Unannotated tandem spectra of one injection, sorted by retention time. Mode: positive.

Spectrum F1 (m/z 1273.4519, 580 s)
productMz:637.230 int:100, productMz:581.174 int:38, productMz:638.231 int:38, productMz:582.177 int:13, productMz:639.233 int:7, productMz:525.116 int:4, productMz:393.036 int:3, productMz:583.179 int:2

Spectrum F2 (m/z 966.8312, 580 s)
productMz:637.228 int:100, productMz:659.208 int:85, productMz:581.174 int:55, productMz:638.232 int:36, productMz:660.211 int:33, productMz:582.176 int:23, productMz:525.114 int:11, productMz:639.237 int:11, productMz:661.216 int:9, productMz:336.985 int:6, productMz:583.174 int:5, productMz:393.040 int:5, productMz:677.224 int:4, productMz:282.243 int:3

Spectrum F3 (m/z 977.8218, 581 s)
productMz:659.209 int:100, productMz:660.212 int:42, productMz:637.230 int:20, productMz:661.213 int:9, productMz:638.232 int:7, productMz:581.169 int:6, productMz:662.217 int:2, productMz:677.218 int:2

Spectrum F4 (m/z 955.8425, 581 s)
productMz:581.174 int:100, productMz:637.229 int:94, productMz:582.179 int:51, productMz:638.229 int:42, productMz:525.117 int:24, productMz:321.204 int:18, productMz:659.205 int:17, productMz:583.184 int:16, productMz:322.200 int:14, productMz:317.175 int:11, productMz:393.038 int:11, productMz:361.237 int:9, productMz:584.184 int:9, productMz:370.154 int:9

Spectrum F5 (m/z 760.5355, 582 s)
productMz:184.062 int:100, productMz:185.063 int:14, productMz:760.540 int:10, productMz:577.475 int:6, productMz:124.992 int:5, productMz:126.000 int:4, productMz:169.111 int:4, productMz:186.066 int:4, productMz:355.992 int:4, productMz:423.411 int:4, productMz:100.069 int:4, productMz:184.012 int:4, productMz:98.972 int:4, productMz:560.852 int:3

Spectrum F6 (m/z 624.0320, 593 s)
productMz:622.029 int:100, productMz:540.005 int:12, productMz:477.989 int:6, productMz:558.016 int:5, productMz:393.970 int:4, productMz:475.990 int:4, productMz:455.985 int:3, productMz:413.975 int:3, productMz:415.971 int:3, productMz:624.030 int:3, productMz:331.952 int:2

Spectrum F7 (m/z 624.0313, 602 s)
productMz:622.029 int:100, productMz:540.005 int:14, productMz:558.017 int:6, productMz:477.989 int:5, productMz:475.993 int:4, productMz:393.970 int:3, productMz:455.988 int:3, productMz:624.031 int:3, productMz:331.954 int:3, productMz:413.976 int:3, productMz:415.972 int:2, productMz:541.009 int:2

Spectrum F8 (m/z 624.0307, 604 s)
productMz:622.029 int:100, productMz:540.006 int:14, productMz:477.988 int:6, productMz:558.014 int:5, productMz:393.970 int:4, productMz:475.992 int:3, productMz:624.032 int:3, productMz:455.986 int:3, productMz:415.972 int:2, productMz:331.953 int:2

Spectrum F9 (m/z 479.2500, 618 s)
productMz:479.251 int:100, productMz:203.182 int:14, productMz:173.994 int:12, productMz:317.126 int:12, productMz:146.076 int:12, productMz:187.991 int:12, productMz:246.951 int:12, productMz:416.740 int:12, productMz:302.133 int:11, productMz:317.767 int:11, productMz:156.950 int:11, productMz:247.232 int:11, productMz:326.156 int:11, productMz:149.068 int:11

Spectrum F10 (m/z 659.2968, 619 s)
productMz:659.299 int:100, productMz:331.186 int:6, productMz:317.856 int:6, productMz:165.028 int:5, productMz:329.232 int:5, productMz:171.075 int:5, productMz:317.193 int:5, productMz:340.024 int:5, productMz:138.050 int:5, productMz:336.170 int:5, productMz:205.088 int:5, productMz:657.135 int:5, productMz:184.064 int:5, productMz:323.211 int:5

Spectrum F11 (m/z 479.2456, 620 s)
productMz:479.245 int:100, productMz:357.185 int:12, productMz:375.199 int:11, productMz:477.278 int:7, productMz:365.059 int:7, productMz:246.050 int:7, productMz:460.674 int:7, productMz:401.954 int:6, productMz:141.998 int:6, productMz:267.071 int:6, productMz:290.955 int:6, productMz:310.297 int:6, productMz:184.058 int:6, productMz:210.925 int:6

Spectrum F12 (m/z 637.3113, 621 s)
productMz:353.170 int:100, productMz:637.310 int:49, productMz:581.249 int:48, productMz:165.023 int:47, productMz:241.051 int:35, productMz:354.174 int:35, productMz:582.252 int:34, productMz:297.109 int:24, productMz:147.109 int:19, productMz:298.111 int:11, productMz:583.256 int:10, productMz:337.008 int:10, productMz:525.192 int:9, productMz:147.139 int:9

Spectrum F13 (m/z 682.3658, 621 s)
productMz:637.310 int:100, productMz:353.171 int:37, productMz:581.253 int:32, productMz:638.317 int:25, productMz:241.048 int:13, productMz:354.176 int:13, productMz:165.025 int:12, productMz:582.260 int:11, productMz:581.295 int:10, productMz:298.115 int:9, productMz:583.249 int:7, productMz:643.282 int:7, productMz:620.637 int:7, productMz:148.114 int:6

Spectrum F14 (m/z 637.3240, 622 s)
productMz:353.178 int:100, productMz:637.318 int:64, productMz:165.027 int:50, productMz:581.264 int:46, productMz:354.183 int:26, productMz:297.118 int:25, productMz:239.082 int:23, productMz:565.236 int:17, productMz:582.270 int:17, productMz:143.080 int:16, productMz:241.054 int:15, productMz:241.215 int:14, productMz:138.052 int:14, productMz:149.009 int:13

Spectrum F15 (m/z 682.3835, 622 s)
productMz:637.324 int:100, productMz:353.177 int:57, productMz:638.324 int:44, productMz:165.025 int:26, productMz:297.116 int:24, productMz:581.257 int:20, productMz:582.259 int:15, productMz:297.161 int:14, productMz:298.788 int:14, productMz:143.984 int:13, productMz:486.507 int:13, productMz:229.064 int:12, productMz:639.322 int:12, productMz:243.068 int:12

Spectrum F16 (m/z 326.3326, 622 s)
productMz:326.332 int:100, productMz:256.258 int:34, productMz:245.031 int:16, productMz:215.879 int:16, productMz:245.878 int:16, productMz:222.852 int:15, productMz:202.862 int:14, productMz:207.157 int:14, productMz:156.997 int:12, productMz:215.198 int:11, productMz:153.119 int:11, productMz:286.274 int:11, productMz:109.098 int:11, productMz:129.087 int:11

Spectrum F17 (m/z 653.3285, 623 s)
productMz:653.328 int:100, productMz:597.273 int:17, productMz:367.197 int:8, productMz:255.077 int:8, productMz:311.136 int:6, productMz:598.266 int:6, productMz:353.179 int:6, productMz:159.076 int:5, productMz:161.034 int:5, productMz:281.124 int:5, productMz:337.195 int:5, productMz:386.211 int:4, productMz:283.144 int:4, productMz:385.212 int:4

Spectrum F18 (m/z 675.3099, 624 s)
productMz:675.310 int:100, productMz:643.288 int:10, productMz:169.997 int:9, productMz:310.152 int:7, productMz:367.203 int:6, productMz:265.152 int:6, productMz:339.198 int:6, productMz:633.046 int:6, productMz:619.248 int:5, productMz:129.974 int:5, productMz:268.118 int:5, productMz:361.155 int:5, productMz:344.766 int:5, productMz:312.145 int:5

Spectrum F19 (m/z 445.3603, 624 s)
productMz:445.360 int:100, productMz:97.967 int:16, productMz:343.186 int:16, productMz:125.089 int:11, productMz:142.964 int:11, productMz:189.013 int:10, productMz:223.087 int:10, productMz:276.902 int:10, productMz:95.083 int:10, productMz:127.109 int:9, productMz:184.888 int:9, productMz:224.118 int:9, productMz:316.102 int:9, productMz:397.882 int:9

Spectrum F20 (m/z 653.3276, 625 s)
productMz:653.329 int:100, productMz:311.130 int:18, productMz:281.124 int:16, productMz:367.204 int:15, productMz:597.270 int:14, productMz:447.164 int:12, productMz:353.180 int:11, productMz:161.032 int:10, productMz:229.094 int:10, productMz:225.063 int:9, productMz:237.063 int:8, productMz:313.203 int:8, productMz:365.843 int:8, productMz:297.122 int:7

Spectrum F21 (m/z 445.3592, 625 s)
productMz:445.358 int:100, productMz:121.111 int:14, productMz:443.341 int:13, productMz:398.814 int:12, productMz:131.072 int:12, productMz:208.096 int:12, productMz:133.926 int:11, productMz:325.163 int:11, productMz:277.024 int:10, productMz:160.007 int:10, productMz:97.969 int:10, productMz:281.816 int:10, productMz:315.162 int:10, productMz:383.693 int:10

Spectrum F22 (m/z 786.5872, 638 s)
productMz:184.071 int:100, productMz:605.544 int:15, productMz:185.076 int:13, productMz:124.997 int:8, productMz:786.596 int:6, productMz:217.153 int:6, productMz:184.110 int:5, productMz:603.518 int:5, productMz:381.002 int:5, productMz:126.977 int:4, productMz:89.085 int:4, productMz:665.605 int:4, productMz:345.352 int:4, productMz:389.241 int:4

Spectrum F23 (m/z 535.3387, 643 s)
productMz:535.337 int:100, productMz:184.887 int:24, productMz:211.126 int:18, productMz:345.135 int:17, productMz:276.987 int:16, productMz:185.980 int:15, productMz:470.358 int:15, productMz:256.156 int:15, productMz:423.375 int:15, productMz:448.397 int:14, productMz:418.221 int:14, productMz:200.024 int:14, productMz:178.879 int:13, productMz:353.307 int:13

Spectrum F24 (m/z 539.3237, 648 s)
productMz:539.322 int:100, productMz:369.234 int:16, productMz:370.239 int:12, productMz:279.178 int:11, productMz:228.005 int:11, productMz:107.970 int:11, productMz:199.065 int:11, productMz:273.087 int:11, productMz:536.624 int:11, productMz:293.148 int:10, productMz:461.139 int:10, productMz:139.120 int:10, productMz:240.055 int:10, productMz:165.005 int:10

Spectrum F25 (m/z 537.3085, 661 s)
productMz:537.308 int:100, productMz:286.954 int:7, productMz:274.173 int:6, productMz:123.115 int:6, productMz:156.988 int:6, productMz:499.827 int:6, productMz:195.139 int:6, productMz:394.060 int:6, productMz:432.305 int:6, productMz:340.006 int:5, productMz:267.148 int:5, productMz:307.359 int:5, productMz:171.060 int:5, productMz:184.071 int:5

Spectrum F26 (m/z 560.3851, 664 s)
productMz:403.202 int:100, productMz:459.265 int:60, productMz:404.202 int:41, productMz:460.267 int:38, productMz:347.138 int:31, productMz:515.327 int:29, productMz:348.139 int:19, productMz:291.074 int:17, productMz:516.330 int:11, productMz:403.264 int:9, productMz:163.007 int:8, productMz:205.010 int:8, productMz:344.932 int:8, productMz:217.170 int:8

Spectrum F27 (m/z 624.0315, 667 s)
productMz:622.029 int:100, productMz:540.005 int:15, productMz:477.989 int:6, productMz:393.969 int:5, productMz:558.016 int:4, productMz:455.986 int:4, productMz:475.992 int:3, productMz:415.973 int:3, productMz:331.952 int:3, productMz:541.007 int:3, productMz:624.034 int:2, productMz:413.976 int:2

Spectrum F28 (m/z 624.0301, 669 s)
productMz:622.029 int:100, productMz:540.005 int:13, productMz:477.988 int:5, productMz:393.969 int:4, productMz:475.991 int:3, productMz:558.015 int:3, productMz:624.032 int:3, productMz:455.986 int:2, productMz:415.973 int:2

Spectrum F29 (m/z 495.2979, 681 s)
productMz:495.296 int:100, productMz:185.073 int:12, productMz:184.887 int:10, productMz:184.078 int:9, productMz:104.108 int:8, productMz:137.127 int:7, productMz:422.721 int:7, productMz:279.913 int:7, productMz:446.412 int:7, productMz:102.900 int:7, productMz:404.746 int:7, productMz:492.292 int:7, productMz:158.961 int:7, productMz:200.037 int:7

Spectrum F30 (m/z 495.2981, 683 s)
productMz:495.298 int:100, productMz:110.106 int:15, productMz:237.797 int:13, productMz:125.001 int:13, productMz:493.286 int:12, productMz:179.108 int:12, productMz:115.963 int:11, productMz:373.037 int:11, productMz:270.897 int:11, productMz:406.698 int:11, productMz:313.931 int:10, productMz:153.129 int:10, productMz:372.081 int:10, productMz:192.000 int:10

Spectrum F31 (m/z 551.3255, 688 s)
productMz:551.321 int:100, productMz:420.709 int:12, productMz:93.086 int:12, productMz:371.055 int:11, productMz:318.750 int:11, productMz:125.061 int:11, productMz:289.065 int:11, productMz:243.148 int:11, productMz:207.998 int:11, productMz:241.116 int:11, productMz:549.429 int:11, productMz:327.162 int:10, productMz:334.993 int:10, productMz:548.052 int:10

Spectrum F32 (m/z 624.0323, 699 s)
productMz:622.029 int:100, productMz:540.006 int:12, productMz:477.987 int:7, productMz:475.991 int:5, productMz:558.017 int:5, productMz:393.971 int:4, productMz:455.986 int:4, productMz:415.971 int:3, productMz:624.033 int:2, productMz:413.977 int:2, productMz:541.006 int:2, productMz:289.942 int:2

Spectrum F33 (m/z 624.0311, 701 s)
productMz:622.028 int:100, productMz:540.005 int:13, productMz:477.988 int:6, productMz:558.013 int:4, productMz:393.969 int:4, productMz:455.984 int:4, productMz:624.034 int:3, productMz:475.992 int:3, productMz:541.007 int:3, productMz:413.976 int:2, productMz:415.971 int:2, productMz:331.952 int:2

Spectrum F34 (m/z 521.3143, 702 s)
productMz:521.311 int:100, productMz:184.072 int:14, productMz:205.166 int:8, productMz:138.137 int:7, productMz:284.955 int:6, productMz:517.652 int:6, productMz:125.001 int:6, productMz:178.996 int:6, productMz:325.213 int:6, productMz:149.134 int:6, productMz:294.979 int:6, productMz:218.161 int:6, productMz:289.874 int:6, productMz:345.188 int:6

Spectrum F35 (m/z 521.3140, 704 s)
productMz:521.315 int:100, productMz:479.119 int:11, productMz:125.057 int:11, productMz:385.751 int:11, productMz:123.117 int:11, productMz:178.141 int:10, productMz:312.985 int:9, productMz:220.903 int:9, productMz:519.417 int:9, productMz:248.039 int:8, productMz:404.742 int:8, productMz:353.221 int:8, productMz:141.988 int:8, productMz:220.956 int:8

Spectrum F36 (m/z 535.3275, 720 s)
productMz:535.331 int:100, productMz:384.752 int:13, productMz:425.398 int:12, productMz:316.752 int:11, productMz:133.100 int:11, productMz:184.066 int:10, productMz:237.163 int:10, productMz:264.278 int:9, productMz:293.128 int:9, productMz:163.142 int:9, productMz:356.036 int:9, productMz:392.767 int:9, productMz:187.028 int:9, productMz:261.950 int:9

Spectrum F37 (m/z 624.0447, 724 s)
productMz:622.041 int:100, productMz:540.016 int:18, productMz:477.997 int:6, productMz:558.026 int:5, productMz:393.978 int:5, productMz:476.003 int:4, productMz:413.984 int:4, productMz:624.045 int:4, productMz:455.994 int:4, productMz:415.979 int:3, productMz:331.959 int:3, productMz:541.018 int:3, productMz:351.967 int:2

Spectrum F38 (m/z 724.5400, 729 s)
productMz:361.280 int:100, productMz:362.283 int:26, productMz:364.268 int:23, productMz:266.289 int:16, productMz:279.273 int:12, productMz:203.184 int:12, productMz:365.272 int:10, productMz:583.522 int:10, productMz:133.103 int:9, productMz:171.119 int:9, productMz:269.231 int:8, productMz:121.104 int:7, productMz:107.089 int:7, productMz:129.058 int:7

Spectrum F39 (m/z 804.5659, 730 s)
productMz:184.076 int:100, productMz:804.565 int:71, productMz:745.491 int:67, productMz:621.496 int:57, productMz:622.498 int:54, productMz:146.985 int:38, productMz:623.510 int:26, productMz:599.518 int:25, productMz:313.274 int:18, productMz:746.493 int:16, productMz:203.181 int:14, productMz:489.238 int:12, productMz:314.283 int:12, productMz:441.241 int:10

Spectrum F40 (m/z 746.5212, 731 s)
productMz:703.477 int:100, productMz:164.011 int:67, productMz:184.077 int:53, productMz:387.299 int:44, productMz:602.530 int:43, productMz:120.969 int:37, productMz:704.484 int:34, productMz:185.082 int:33, productMz:746.519 int:27, productMz:385.277 int:24, productMz:463.228 int:24, productMz:279.272 int:24, productMz:145.997 int:23, productMz:603.536 int:22

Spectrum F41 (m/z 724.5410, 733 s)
productMz:361.280 int:100, productMz:364.268 int:30, productMz:362.285 int:25, productMz:266.289 int:21, productMz:279.274 int:19, productMz:203.183 int:12, productMz:121.104 int:11, productMz:175.151 int:10, productMz:135.120 int:8, productMz:133.103 int:8, productMz:119.087 int:7, productMz:171.118 int:7, productMz:269.232 int:7, productMz:583.522 int:7

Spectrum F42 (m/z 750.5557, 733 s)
productMz:387.296 int:100, productMz:388.299 int:39, productMz:364.266 int:21, productMz:266.289 int:16, productMz:279.273 int:13, productMz:385.280 int:9, productMz:610.532 int:8, productMz:704.483 int:8, productMz:130.080 int:8, productMz:135.120 int:8, productMz:184.076 int:8, productMz:747.519 int:8, productMz:365.270 int:7, productMz:186.079 int:7

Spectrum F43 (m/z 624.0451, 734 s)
productMz:622.041 int:100, productMz:540.015 int:16, productMz:477.998 int:7, productMz:558.027 int:6, productMz:393.977 int:4, productMz:476.000 int:4, productMz:455.993 int:4, productMz:413.985 int:3, productMz:624.044 int:3, productMz:331.960 int:2, productMz:415.980 int:2, productMz:541.019 int:2, productMz:351.967 int:2

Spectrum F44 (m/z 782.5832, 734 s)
productMz:184.077 int:100, productMz:146.984 int:12, productMz:597.496 int:11, productMz:780.566 int:9, productMz:185.080 int:8, productMz:721.490 int:5, productMz:575.513 int:4, productMz:782.580 int:3, productMz:598.503 int:3, productMz:125.001 int:3, productMz:576.518 int:2, productMz:722.496 int:2

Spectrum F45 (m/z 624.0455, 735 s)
productMz:622.042 int:100, productMz:540.017 int:14, productMz:477.999 int:6, productMz:558.028 int:5, productMz:624.046 int:3, productMz:455.997 int:3, productMz:476.001 int:3, productMz:393.978 int:3, productMz:413.984 int:3, productMz:415.981 int:2, productMz:331.961 int:2

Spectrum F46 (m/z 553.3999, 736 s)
productMz:313.187 int:100, productMz:553.397 int:48, productMz:314.190 int:16, productMz:263.202 int:8, productMz:315.184 int:6, productMz:282.278 int:5, productMz:538.522 int:3, productMz:264.204 int:3, productMz:551.214 int:3, productMz:324.980 int:3, productMz:313.149 int:3, productMz:316.181 int:3, productMz:551.349 int:3, productMz:197.014 int:2

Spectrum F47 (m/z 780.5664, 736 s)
productMz:184.077 int:100, productMz:146.985 int:31, productMz:780.564 int:27, productMz:597.495 int:22, productMz:721.490 int:22, productMz:575.514 int:10, productMz:722.495 int:8, productMz:598.501 int:8, productMz:576.515 int:5, productMz:185.082 int:3, productMz:239.238 int:2, productMz:599.497 int:2

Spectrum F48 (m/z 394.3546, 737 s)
productMz:394.355 int:100, productMz:134.099 int:17, productMz:323.266 int:4, productMz:322.257 int:2, productMz:135.104 int:1, productMz:109.101 int:1, productMz:324.270 int:1, productMz:174.995 int:1, productMz:167.043 int:1, productMz:322.300 int:1, productMz:153.024 int:1, productMz:106.067 int:1, productMz:148.118 int:1, productMz:93.971 int:1

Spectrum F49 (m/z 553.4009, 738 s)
productMz:313.187 int:100, productMz:553.399 int:49, productMz:314.190 int:19, productMz:315.185 int:6, productMz:263.205 int:5, productMz:312.179 int:3, productMz:282.278 int:2

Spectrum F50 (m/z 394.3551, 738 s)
productMz:394.355 int:100, productMz:134.099 int:16, productMz:323.264 int:4, productMz:322.260 int:2, productMz:135.102 int:2, productMz:324.270 int:1, productMz:282.223 int:1

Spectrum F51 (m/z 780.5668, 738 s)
productMz:184.076 int:100, productMz:146.985 int:48, productMz:780.567 int:37, productMz:597.497 int:33, productMz:721.490 int:27, productMz:575.515 int:17, productMz:598.501 int:12, productMz:722.493 int:10, productMz:599.508 int:8, productMz:576.523 int:6, productMz:723.500 int:6, productMz:185.081 int:4, productMz:465.249 int:4, productMz:125.001 int:4

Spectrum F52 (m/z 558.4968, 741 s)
productMz:558.497 int:100, productMz:538.530 int:12, productMz:209.148 int:11, productMz:264.273 int:11, productMz:198.006 int:10, productMz:282.284 int:9, productMz:256.280 int:9, productMz:318.310 int:9, productMz:252.304 int:9, productMz:158.960 int:8, productMz:209.786 int:8, productMz:300.295 int:8, productMz:406.216 int:8, productMz:170.999 int:8

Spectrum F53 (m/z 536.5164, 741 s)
productMz:262.258 int:100, productMz:263.262 int:18, productMz:280.270 int:17, productMz:250.257 int:12, productMz:264.269 int:8, productMz:281.273 int:6, productMz:256.268 int:3, productMz:251.264 int:2, productMz:252.271 int:2

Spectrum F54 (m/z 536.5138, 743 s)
productMz:262.258 int:100, productMz:263.262 int:39, productMz:280.269 int:27, productMz:264.273 int:23, productMz:250.255 int:20, productMz:282.281 int:12, productMz:252.279 int:6, productMz:265.282 int:5, productMz:396.088 int:5, productMz:236.238 int:5, productMz:251.261 int:5, productMz:135.122 int:4, productMz:165.922 int:4, productMz:290.958 int:4

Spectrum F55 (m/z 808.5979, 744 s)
productMz:184.077 int:100, productMz:146.984 int:12, productMz:623.511 int:11, productMz:806.587 int:8, productMz:747.512 int:8, productMz:808.598 int:8, productMz:185.081 int:6, productMz:601.527 int:5, productMz:125.001 int:4, productMz:624.512 int:4, productMz:465.281 int:3, productMz:748.513 int:3, productMz:602.531 int:3, productMz:603.529 int:2

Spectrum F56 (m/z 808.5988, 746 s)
productMz:184.077 int:100, productMz:146.985 int:20, productMz:623.510 int:18, productMz:806.578 int:16, productMz:747.505 int:13, productMz:624.518 int:10, productMz:185.080 int:9, productMz:601.530 int:6, productMz:748.504 int:6, productMz:808.597 int:6, productMz:125.003 int:5, productMz:466.246 int:4, productMz:504.361 int:3, productMz:502.334 int:3

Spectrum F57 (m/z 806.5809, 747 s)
productMz:184.077 int:100, productMz:806.580 int:37, productMz:146.985 int:31, productMz:623.511 int:30, productMz:747.507 int:20, productMz:185.077 int:13, productMz:601.526 int:13, productMz:748.512 int:12, productMz:624.518 int:8, productMz:602.523 int:7, productMz:597.481 int:5, productMz:625.530 int:5, productMz:148.989 int:4, productMz:804.578 int:4

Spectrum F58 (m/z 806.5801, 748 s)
productMz:184.076 int:100, productMz:146.986 int:51, productMz:623.513 int:46, productMz:806.581 int:42, productMz:747.509 int:20, productMz:624.514 int:14, productMz:601.530 int:14, productMz:748.507 int:12, productMz:163.156 int:9, productMz:465.251 int:7, productMz:319.275 int:5, productMz:135.119 int:5, productMz:185.079 int:5, productMz:805.078 int:5

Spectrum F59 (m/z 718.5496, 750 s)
productMz:577.530 int:100, productMz:578.532 int:47, productMz:579.534 int:19, productMz:184.077 int:18, productMz:265.256 int:13, productMz:95.087 int:10, productMz:577.606 int:10, productMz:339.296 int:8, productMz:239.241 int:8, productMz:135.119 int:6, productMz:109.104 int:6, productMz:308.300 int:5, productMz:282.283 int:5, productMz:221.231 int:4

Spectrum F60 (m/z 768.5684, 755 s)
productMz:184.077 int:100, productMz:627.545 int:69, productMz:341.311 int:26, productMz:628.542 int:24, productMz:342.320 int:19, productMz:185.078 int:15, productMz:395.326 int:14, productMz:629.553 int:12, productMz:95.091 int:8, productMz:187.151 int:8, productMz:109.100 int:7, productMz:203.181 int:6, productMz:766.592 int:6, productMz:133.104 int:6

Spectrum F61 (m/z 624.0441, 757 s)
productMz:622.042 int:100, productMz:540.016 int:12, productMz:558.026 int:5, productMz:477.997 int:4, productMz:476.003 int:3, productMz:393.978 int:3, productMz:624.044 int:2, productMz:455.997 int:2, productMz:541.017 int:2, productMz:413.982 int:2

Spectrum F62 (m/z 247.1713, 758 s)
productMz:124.089 int:100, productMz:148.087 int:38, productMz:125.093 int:29, productMz:165.117 int:20, productMz:190.100 int:13, productMz:121.066 int:12, productMz:107.063 int:10, productMz:115.970 int:9, productMz:159.981 int:9, productMz:161.120 int:9, productMz:117.963 int:8, productMz:189.150 int:8, productMz:170.194 int:8, productMz:98.964 int:7

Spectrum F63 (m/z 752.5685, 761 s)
productMz:389.311 int:100, productMz:364.266 int:30, productMz:390.315 int:29, productMz:363.303 int:23, productMz:203.186 int:18, productMz:279.273 int:17, productMz:163.157 int:17, productMz:364.302 int:17, productMz:612.551 int:17, productMz:145.103 int:16, productMz:365.265 int:15, productMz:361.274 int:14, productMz:284.831 int:14, productMz:158.960 int:13

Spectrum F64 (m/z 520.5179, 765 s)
productMz:264.274 int:100, productMz:265.277 int:23, productMz:282.284 int:20, productMz:252.271 int:15, productMz:283.286 int:7, productMz:266.277 int:6, productMz:256.267 int:6, productMz:253.279 int:4, productMz:264.192 int:4, productMz:520.517 int:3, productMz:502.509 int:3, productMz:133.103 int:3, productMz:191.184 int:3, productMz:192.977 int:3

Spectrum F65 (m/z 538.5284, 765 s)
productMz:264.274 int:100, productMz:265.277 int:20, productMz:282.285 int:14, productMz:252.273 int:11, productMz:283.287 int:4, productMz:253.275 int:3, productMz:520.517 int:2, productMz:266.280 int:2

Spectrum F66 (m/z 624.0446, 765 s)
productMz:622.041 int:100, productMz:540.016 int:14, productMz:477.999 int:6, productMz:558.027 int:4, productMz:393.978 int:3, productMz:476.003 int:3, productMz:455.995 int:3, productMz:624.045 int:3, productMz:331.960 int:3, productMz:415.982 int:2, productMz:413.984 int:2

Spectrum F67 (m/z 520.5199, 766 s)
productMz:264.274 int:100, productMz:265.277 int:23, productMz:282.286 int:22, productMz:252.272 int:15, productMz:253.276 int:4, productMz:283.287 int:4, productMz:256.269 int:3, productMz:266.280 int:3

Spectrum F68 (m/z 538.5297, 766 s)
productMz:264.274 int:100, productMz:265.277 int:17, productMz:282.285 int:13, productMz:252.273 int:12, productMz:520.518 int:3, productMz:283.287 int:3

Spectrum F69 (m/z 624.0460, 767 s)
productMz:622.043 int:100, productMz:540.016 int:14, productMz:558.027 int:7, productMz:477.998 int:6, productMz:393.978 int:4, productMz:476.002 int:3, productMz:415.980 int:3, productMz:541.018 int:3, productMz:413.984 int:3, productMz:624.045 int:3, productMz:331.960 int:3, productMz:455.994 int:3

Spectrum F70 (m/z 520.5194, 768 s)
productMz:264.274 int:100, productMz:265.277 int:24, productMz:282.284 int:20, productMz:252.274 int:15, productMz:283.288 int:6, productMz:256.266 int:3, productMz:520.522 int:3, productMz:253.278 int:2, productMz:247.259 int:2

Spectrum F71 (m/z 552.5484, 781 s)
productMz:264.274 int:100, productMz:265.279 int:22, productMz:278.289 int:19, productMz:282.288 int:15, productMz:252.275 int:12, productMz:250.263 int:12, productMz:283.291 int:6, productMz:279.293 int:6, productMz:142.136 int:5, productMz:517.529 int:5, productMz:266.291 int:5, productMz:155.028 int:5, productMz:236.239 int:5, productMz:534.544 int:4

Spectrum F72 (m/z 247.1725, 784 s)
productMz:124.090 int:100, productMz:125.091 int:36, productMz:148.092 int:25, productMz:165.118 int:17, productMz:182.005 int:11, productMz:232.106 int:10, productMz:245.161 int:10, productMz:189.120 int:9, productMz:162.134 int:9, productMz:223.000 int:9, productMz:126.087 int:9, productMz:163.101 int:9, productMz:176.111 int:8, productMz:137.094 int:8

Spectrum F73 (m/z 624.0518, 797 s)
productMz:622.047 int:100, productMz:540.022 int:14, productMz:478.002 int:7, productMz:456.003 int:4, productMz:558.030 int:4, productMz:393.981 int:4, productMz:624.054 int:3, productMz:413.990 int:3, productMz:541.025 int:2, productMz:331.963 int:2

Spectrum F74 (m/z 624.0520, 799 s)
productMz:622.047 int:100, productMz:540.022 int:17, productMz:478.003 int:9, productMz:393.981 int:6, productMz:456.001 int:6, productMz:558.031 int:5, productMz:476.004 int:5, productMz:624.055 int:5, productMz:331.964 int:4, productMz:413.990 int:3, productMz:541.024 int:3, productMz:415.986 int:2

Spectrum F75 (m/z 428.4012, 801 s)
productMz:428.402 int:100, productMz:158.967 int:20, productMz:192.905 int:7, productMz:292.165 int:7, productMz:175.101 int:7, productMz:291.011 int:7, productMz:420.269 int:7, productMz:199.074 int:6, productMz:327.229 int:6, productMz:184.895 int:6, productMz:426.382 int:6, productMz:245.184 int:6, productMz:371.162 int:6, productMz:300.252 int:6

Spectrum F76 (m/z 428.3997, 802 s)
productMz:428.403 int:100, productMz:158.967 int:15, productMz:426.260 int:9, productMz:184.890 int:7, productMz:413.370 int:7, productMz:372.220 int:7, productMz:261.993 int:7, productMz:136.012 int:6, productMz:155.022 int:6, productMz:398.338 int:6, productMz:327.241 int:6, productMz:137.136 int:5, productMz:172.992 int:5, productMz:315.203 int:5

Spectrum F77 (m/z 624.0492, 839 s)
productMz:622.046 int:100, productMz:540.021 int:20, productMz:331.961 int:7, productMz:413.986 int:6, productMz:558.027 int:5, productMz:415.985 int:5, productMz:624.048 int:5, productMz:393.976 int:5, productMz:351.970 int:4, productMz:287.960 int:4, productMz:541.018 int:4, productMz:456.003 int:4, productMz:391.980 int:3, productMz:476.017 int:3

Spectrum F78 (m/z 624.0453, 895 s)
productMz:622.042 int:100, productMz:540.020 int:14, productMz:541.022 int:9, productMz:478.001 int:7, productMz:558.030 int:7, productMz:622.118 int:7, productMz:415.980 int:7, productMz:331.969 int:6, productMz:393.977 int:6, productMz:351.971 int:6, productMz:457.993 int:6, productMz:413.983 int:5, productMz:290.935 int:5, productMz:289.946 int:5

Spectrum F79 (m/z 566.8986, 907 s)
productMz:158.965 int:100, productMz:226.953 int:22, productMz:294.941 int:20, productMz:325.226 int:13, productMz:90.981 int:12, productMz:159.974 int:11, productMz:255.062 int:11, productMz:295.100 int:10, productMz:163.002 int:10, productMz:335.195 int:10, productMz:391.283 int:9, productMz:217.092 int:9, productMz:184.890 int:9, productMz:217.051 int:9

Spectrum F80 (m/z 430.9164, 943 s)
productMz:158.965 int:100, productMz:429.314 int:21, productMz:199.009 int:15, productMz:226.959 int:15, productMz:211.032 int:14, productMz:135.005 int:13, productMz:183.045 int:12, productMz:227.033 int:12, productMz:295.170 int:11, productMz:297.109 int:11, productMz:221.029 int:10, productMz:387.244 int:10, productMz:176.977 int:10, productMz:428.425 int:10

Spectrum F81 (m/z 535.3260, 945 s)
productMz:535.327 int:100, productMz:158.955 int:13, productMz:298.917 int:12, productMz:354.076 int:11, productMz:302.208 int:11, productMz:118.987 int:10, productMz:169.172 int:10, productMz:176.227 int:10, productMz:281.974 int:10, productMz:362.936 int:10, productMz:396.095 int:10, productMz:421.190 int:9, productMz:454.830 int:9, productMz:90.980 int:9

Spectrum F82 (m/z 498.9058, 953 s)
productMz:158.965 int:100, productMz:184.894 int:13, productMz:295.089 int:11, productMz:226.951 int:9, productMz:160.043 int:9, productMz:401.262 int:9, productMz:163.001 int:8, productMz:211.032 int:8, productMz:227.953 int:8, productMz:176.977 int:8, productMz:226.994 int:8, productMz:333.175 int:8, productMz:361.256 int:8, productMz:399.143 int:8

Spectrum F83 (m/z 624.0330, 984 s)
productMz:622.029 int:100, productMz:540.006 int:13, productMz:558.016 int:6, productMz:477.989 int:5, productMz:393.970 int:3, productMz:455.988 int:3, productMz:624.033 int:3, productMz:541.009 int:3, productMz:475.992 int:2, productMz:331.954 int:2, productMz:415.970 int:2

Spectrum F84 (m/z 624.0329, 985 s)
productMz:622.029 int:100, productMz:540.005 int:12, productMz:558.016 int:4, productMz:477.989 int:4, productMz:393.970 int:3, productMz:475.994 int:3, productMz:455.987 int:3, productMz:624.034 int:2, productMz:415.972 int:2, productMz:331.953 int:2

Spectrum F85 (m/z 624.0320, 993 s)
productMz:622.028 int:100, productMz:540.004 int:10, productMz:477.987 int:5, productMz:558.014 int:4, productMz:393.968 int:3, productMz:475.992 int:3, productMz:624.030 int:2, productMz:455.986 int:2

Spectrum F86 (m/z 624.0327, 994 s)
productMz:622.029 int:100, productMz:540.004 int:13, productMz:477.987 int:5, productMz:558.014 int:4, productMz:475.991 int:3, productMz:393.970 int:3, productMz:455.986 int:2, productMz:624.032 int:2, productMz:415.971 int:2

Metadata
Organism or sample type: Homo sapiens
Acquired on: maXis
Material: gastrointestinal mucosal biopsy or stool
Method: organic extract, maXis
Data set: Human dataset
